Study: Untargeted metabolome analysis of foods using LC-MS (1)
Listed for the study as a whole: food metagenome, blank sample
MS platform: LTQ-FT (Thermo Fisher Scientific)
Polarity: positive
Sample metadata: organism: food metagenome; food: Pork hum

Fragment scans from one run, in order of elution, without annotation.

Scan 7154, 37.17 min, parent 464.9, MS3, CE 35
#peak_mz | Relative
199.2 | 11
226.3 | 10
257.3 | 23
313.2 | 20
378.5 | 10
381.8 | 15
407.6 | 24
408.3 | 14
410.2 | 22
428.2 | 17
437.9 | 14
438.6 | 39
440.9 | 60
442.9 | 68
446.4 | 15
448.9 | 100
451.5 | 17
456.1 | 83

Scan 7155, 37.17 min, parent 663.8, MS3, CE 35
#peak_mz | Relative
439.3 | 6
594.3 | 14
605.2 | 12
607.1 | 10
609.4 | 20
610.2 | 13
630.2 | 15
631.3 | 11
635.6 | 100
636.7 | 14
649.0 | 12
652.1 | 5
655.0 | 24

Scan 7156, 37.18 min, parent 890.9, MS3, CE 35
#peak_mz | Relative
500.3 | 40
601.6 | 19
602.8 | 52
691.0 | 65
702.1 | 15
714.6 | 38
727.8 | 50
747.1 | 71
769.6 | 46
774.5 | 31
778.2 | 17
784.7 | 53
803.6 | 100
807.2 | 31
838.4 | 63
876.5 | 30
881.6 | 79
887.7 | 25

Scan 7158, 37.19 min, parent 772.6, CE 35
#peak_mz | Relative
705.9 | 29
709.6 | 41
710.6 | 99
713.2 | 23
718.4 | 46
728.2 | 26
735.3 | 41
736.4 | 56
737.2 | 75
739.4 | 54
742.0 | 37
746.4 | 100
748.6 | 38
749.7 | 28
759.2 | 95
759.9 | 29
763.3 | 54
764.1 | 29

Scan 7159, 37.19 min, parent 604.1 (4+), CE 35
#peak_mz | Relative
485.5 | 100
535.1 | 18
543.9 | 29
572.1 | 29
595.6 | 46
647.5 | 17
664.9 | 37
665.7 | 21
682.0 | 24
700.3 | 17
705.6 | 17
714.2 | 23
729.1 | 20
1943.2 | 20
1967.6 | 37
1968.9 | 28
1982.8 | 53
1998.0 | 24

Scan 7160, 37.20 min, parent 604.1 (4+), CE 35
#peak_mz | Relative
485.5 | 100
534.9 | 20
572.2 | 45
591.3 | 23
595.6 | 58
664.9 | 44
665.6 | 27
681.8 | 24
714.0 | 19
729.6 | 22
1846.9 | 19
1918.4 | 22
1959.4 | 22
1960.2 | 29
1968.1 | 20
1986.9 | 24
1988.8 | 40
1993.4 | 24

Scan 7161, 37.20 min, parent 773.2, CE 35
#peak_mz | Relative
460.3 | 19
566.0 | 19
699.7 | 19
708.9 | 22
710.8 | 100
718.3 | 44
719.2 | 24
728.9 | 20
733.4 | 23
735.3 | 23
737.3 | 41
742.0 | 58
746.8 | 34
752.5 | 39
757.2 | 24
759.3 | 65
761.2 | 25
763.9 | 50

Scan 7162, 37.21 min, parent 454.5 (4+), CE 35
#peak_mz | Relative
324.1 | 32
357.1 | 4
409.8 | 5
410.4 | 4
415.1 | 11
424.0 | 35
426.2 | 15
436.9 | 7
485.4 | 100
486.0 | 36
535.2 | 11
566.2 | 4
568.0 | 7
730.5 | 5

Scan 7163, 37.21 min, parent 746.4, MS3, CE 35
#peak_mz | Relative
242.4 | 12
540.4 | 15
541.2 | 32
556.4 | 42
655.4 | 22
700.8 | 51
713.5 | 100
718.2 | 6
719.1 | 9
720.2 | 87
729.0 | 71
732.2 | 46
734.0 | 40
739.0 | 30

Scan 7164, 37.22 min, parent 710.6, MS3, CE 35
#peak_mz | Relative
205.4 | 100
211.1 | 41

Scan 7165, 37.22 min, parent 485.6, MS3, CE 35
#peak_mz | Relative
175.1 | 7
379.6 | 32
380.5 | 8
388.3 | 8
393.4 | 4
436.8 | 100
437.4 | 29
476.4 | 15

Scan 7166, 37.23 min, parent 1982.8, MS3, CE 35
#peak_mz | Relative
1825.4 | 9
1888.1 | 29
1898.9 | 14
1908.6 | 43
1912.6 | 11
1916.8 | 14
1927.6 | 18
1939.9 | 8
1948.3 | 12
1953.4 | 7
1960.5 | 21
1961.7 | 15
1963.7 | 47
1968.1 | 10
1971.7 | 5
1974.6 | 31
1977.7 | 6
1978.6 | 100

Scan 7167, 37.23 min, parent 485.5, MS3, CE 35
#peak_mz | Relative
175.0 | 9
371.3 | 15
379.8 | 42
388.4 | 8
428.0 | 6
436.9 | 100
438.6 | 10
442.4 | 9
476.7 | 50

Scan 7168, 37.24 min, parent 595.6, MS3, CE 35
#peak_mz | Relative
305.3 | 4
315.3 | 7
371.3 | 21
403.4 | 11
447.8 | 10
452.1 | 31
456.1 | 8
458.5 | 14
476.4 | 62
477.4 | 43
478.1 | 44
479.7 | 13
485.3 | 100
488.6 | 10
528.7 | 39
534.8 | 57
544.6 | 18
577.2 | 19

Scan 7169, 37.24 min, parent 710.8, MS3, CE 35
#peak_mz | Relative
527.4 | 100
635.2 | 47
650.7 | 63

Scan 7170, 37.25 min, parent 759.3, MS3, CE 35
#peak_mz | Relative
288.2 | 42
434.7 | 100
494.4 | 38
568.5 | 56
653.8 | 49
656.4 | 60
670.4 | 62
713.2 | 77
741.8 | 29

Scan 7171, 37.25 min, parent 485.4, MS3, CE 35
#peak_mz | Relative
175.1 | 4
379.7 | 26
419.6 | 4
428.1 | 5
436.9 | 100
452.4 | 6
467.4 | 6
476.4 | 20
477.1 | 9

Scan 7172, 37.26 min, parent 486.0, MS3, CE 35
#peak_mz | Relative
175.0 | 4
379.2 | 5
379.9 | 18
407.0 | 5
436.9 | 100
438.0 | 4
452.3 | 4
455.4 | 9
476.6 | 30

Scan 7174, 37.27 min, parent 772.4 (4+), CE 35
#peak_mz | Relative
710.8 | 17
735.0 | 16
741.9 | 19
746.4 | 41
759.2 | 23
862.9 | 18
876.8 | 19
915.7 | 23
951.4 | 45
956.9 | 62
957.6 | 68
988.8 | 25
994.8 | 100
1821.6 | 16
1888.1 | 16
1992.6 | 16
1998.0 | 44
1998.7 | 14

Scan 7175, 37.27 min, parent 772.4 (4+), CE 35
#peak_mz | Relative
742.0 | 22
746.3 | 18
758.8 | 19
800.6 | 26
871.0 | 22
876.5 | 20
956.9 | 56
957.7 | 37
988.7 | 22
994.7 | 100
1865.1 | 40
1909.3 | 31
1933.6 | 23
1944.4 | 24
1969.0 | 31
1975.5 | 26
1979.7 | 20
1994.1 | 22

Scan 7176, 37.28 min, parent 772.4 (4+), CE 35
#peak_mz | Relative
710.9 | 10
741.9 | 14
746.4 | 14
800.7 | 9
863.2 | 10
870.4 | 8
872.3 | 10
876.9 | 16
915.7 | 11
951.2 | 11
952.0 | 10
957.3 | 77
958.2 | 16
988.9 | 22
994.9 | 100
1980.6 | 15
1993.1 | 10
1999.6 | 10

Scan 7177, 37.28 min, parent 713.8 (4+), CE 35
#peak_mz | Relative
530.3 | 4
677.4 | 5
737.7 | 16
775.3 | 8
827.4 | 14
865.5 | 45
893.5 | 15
894.1 | 24
897.0 | 6
903.1 | 100
1874.2 | 4
1944.3 | 10
1960.4 | 5
1965.8 | 12
1978.5 | 4
1991.9 | 8

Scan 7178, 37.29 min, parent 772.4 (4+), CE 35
#peak_mz | Relative
741.6 | 9
746.4 | 19
759.4 | 13
872.1 | 12
876.7 | 18
915.8 | 16
918.9 | 10
951.3 | 10
952.1 | 14
957.2 | 74
958.1 | 44
960.8 | 12
989.0 | 25
995.0 | 100
1932.0 | 9
1963.9 | 15
1969.6 | 10
1989.9 | 10

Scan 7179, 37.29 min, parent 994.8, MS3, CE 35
#peak_mz | Relative
688.4 | 52
714.1 | 49
791.7 | 35
833.5 | 36
836.7 | 37
846.8 | 94
869.8 | 53
916.3 | 38
918.1 | 44
922.8 | 30
938.3 | 35
946.8 | 30
951.1 | 100
952.3 | 62
961.6 | 35
974.6 | 84
981.7 | 37
983.5 | 64

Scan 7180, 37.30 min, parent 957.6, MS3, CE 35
#peak_mz | Relative
419.6 | 30
630.0 | 34
708.5 | 28
757.4 | 98
759.5 | 56
763.4 | 30
797.9 | 66
807.6 | 47
846.8 | 76
860.5 | 51
875.8 | 99
886.8 | 51
915.6 | 84
917.8 | 28
919.3 | 70
928.5 | 100
941.7 | 37
945.4 | 67

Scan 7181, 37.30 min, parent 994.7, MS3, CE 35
#peak_mz | Relative
409.3 | 22
460.4 | 23
581.5 | 21
696.2 | 27
713.8 | 56
748.9 | 36
780.8 | 15
795.5 | 40
819.8 | 57
827.2 | 17
863.5 | 44
896.2 | 37
913.8 | 100
922.8 | 47
946.5 | 26
954.5 | 19
957.0 | 23
976.7 | 100

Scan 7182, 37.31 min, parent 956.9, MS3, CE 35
#peak_mz | Relative
589.3 | 14
594.6 | 72
611.2 | 13
642.1 | 16
654.1 | 74
670.3 | 17
684.9 | 77
771.8 | 51
797.7 | 100
870.2 | 14
877.7 | 36
895.7 | 42
902.3 | 81
916.7 | 87
930.7 | 46
934.3 | 20
941.6 | 66
948.8 | 43

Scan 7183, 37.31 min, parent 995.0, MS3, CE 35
#peak_mz | Relative
425.1 | 32
670.5 | 39
759.3 | 46
769.8 | 45
804.6 | 88
819.5 | 87
863.1 | 87
883.1 | 55
899.7 | 62
911.7 | 64
922.8 | 63
927.3 | 100
940.8 | 62
944.6 | 41
959.9 | 71
968.2 | 75
977.3 | 71
982.5 | 34

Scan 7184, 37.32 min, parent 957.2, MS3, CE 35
#peak_mz | Relative
400.2 | 27
663.7 | 23
745.7 | 30
763.6 | 28
769.2 | 29
784.4 | 32
806.6 | 100
816.0 | 31
871.3 | 27
879.0 | 22
880.6 | 59
882.3 | 34
890.9 | 23
901.7 | 26
903.5 | 51
908.3 | 71
918.6 | 64
945.2 | 49

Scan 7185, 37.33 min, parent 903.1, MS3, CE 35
#peak_mz | Relative
576.3 | 21
657.9 | 40
746.3 | 19
748.6 | 19
772.7 | 21
784.7 | 19
807.6 | 19
813.4 | 26
825.5 | 28
853.6 | 47
855.0 | 56
859.3 | 54
865.3 | 100
866.2 | 37
873.6 | 26
885.8 | 24
888.6 | 65
891.4 | 46
